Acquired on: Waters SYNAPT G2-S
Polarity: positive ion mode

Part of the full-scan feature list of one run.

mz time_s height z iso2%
1095.275 1343 9.3e2 - -
129.034 1346 8.9e2 - -
1054.251 1346 1.5e3 - -
1131.261 1347 8.8e2 - -
1128.260 1348 1.4e3 1 -
762.182 1348 9.8e2 - -
688.169 1349 1.2e3 - -
948.232 1350 8.5e2 - -
834.199 1351 2.9e3 - -
1097.271 1351 1.3e3 - -
337.084 1360 8.5e2 - -
1128.263 1361 1.2e3 - -
1169.282 1361 9.0e2 - -
1054.245 1361 1.8e3 - -
240.261 1361 9.1e2 1 -
497.039 1361 8.4e2 - -
501.033 1361 8.4e2 - -
1095.277 1365 9.7e2 - -
240.262 1367 8.4e2 - -
1130.271 1371 9.0e2 - -
1021.266 1374 9.3e2 - -
874.235 1374 1.0e3 - -
762.183 1375 1.1e3 - -
799.211 1375 1.0e3 - -
1057.246 1376 1.6e3 - -
983.230 1377 1.3e3 - -
1055.247 1379 1.9e3 - -
1129.262 1379 1.4e3 - -
949.239 1380 1.8e3 - -
981.231 1381 2.1e3 - -
613.155 1381 1.8e3 - -
486.485 1381 1.1e3 - -
1095.276 1382 9.6e2 - -
762.189 1387 9.3e2 - -
1024.256 1387 8.9e2 - -
948.240 1387 2.0e3 - -
1021.255 1387 1.8e3 - -
1170.287 1387 1.0e3 - -
1129.274 1389 1.1e3 - -
1130.261 1390 1.6e3 - -
688.164 1390 9.6e2 1 -
1169.285 1391 9.0e2 - -
1097.271 1394 1.2e3 - -
1095.269 1394 1.2e3 - -
950.238 1394 9.5e2 - -
876.223 1394 8.3e2 - -
762.180 1397 9.5e2 - -
115.019 1399 9.9e2 - -
834.205 1399 1.4e3 - -
909.213 1404 1.2e3 - -
1171.285 1404 8.6e2 - -
1169.284 1405 8.7e2 - -
1131.258 1407 1.1e3 - -
1023.255 1407 1.8e3 - -
761.184 1408 2.1e3 - -
149.023 1408 1.6e3 - -
1021.253 1408 1.3e3 - -
799.211 1408 9.6e2 - -
762.184 1411 9.7e2 - -
948.232 1418 1.2e3 - -
1057.251 1421 1.0e3 - -
1055.254 1423 1.2e3 - -
908.228 1423 1.0e3 - -
1170.292 1430 9.4e2 1 -
950.237 1432 8.8e2 - -
1055.247 1433 1.6e3 - -
1170.283 1433 9.5e2 - -
1097.270 1436 1.1e3 - -
947.240 1437 2.1e3 - -
949.240 1438 1.7e3 - -
1095.270 1439 1.1e3 - -
1131.260 1442 9.4e2 - -
1056.252 1445 1.5e3 - -
762.182 1447 1.0e3 - -
1096.272 1447 1.3e3 - -
1170.288 1447 9.7e2 - -
614.154 1447 8.5e2 - -
948.244 1448 1.9e3 - -
252.028 1449 8.4e2 - -
1095.278 1451 1.0e3 - -
1170.285 1451 9.3e2 - -
688.166 1452 1.1e3 - -
253.025 1452 8.8e2 - -
1023.266 1456 8.4e2 - -
1095.268 1458 1.2e3 - -
1130.267 1458 1.1e3 - -
1056.246 1459 1.9e3 - -
1024.255 1459 9.5e2 - -
1095.273 1461 1.0e3 - -
907.217 1468 2.6e3 - -
984.225 1468 8.6e2 - -
1130.263 1474 1.6e3 - -
1023.262 1476 1.1e3 - -
874.238 1478 8.8e2 - -
762.186 1480 1.1e3 - -
284.323 1480 1.0e3 - -
1128.261 1481 1.4e3 - -
1095.272 1481 1.0e3 - -
1130.251 1487 9.4e2 - -
688.168 1491 1.1e3 - -
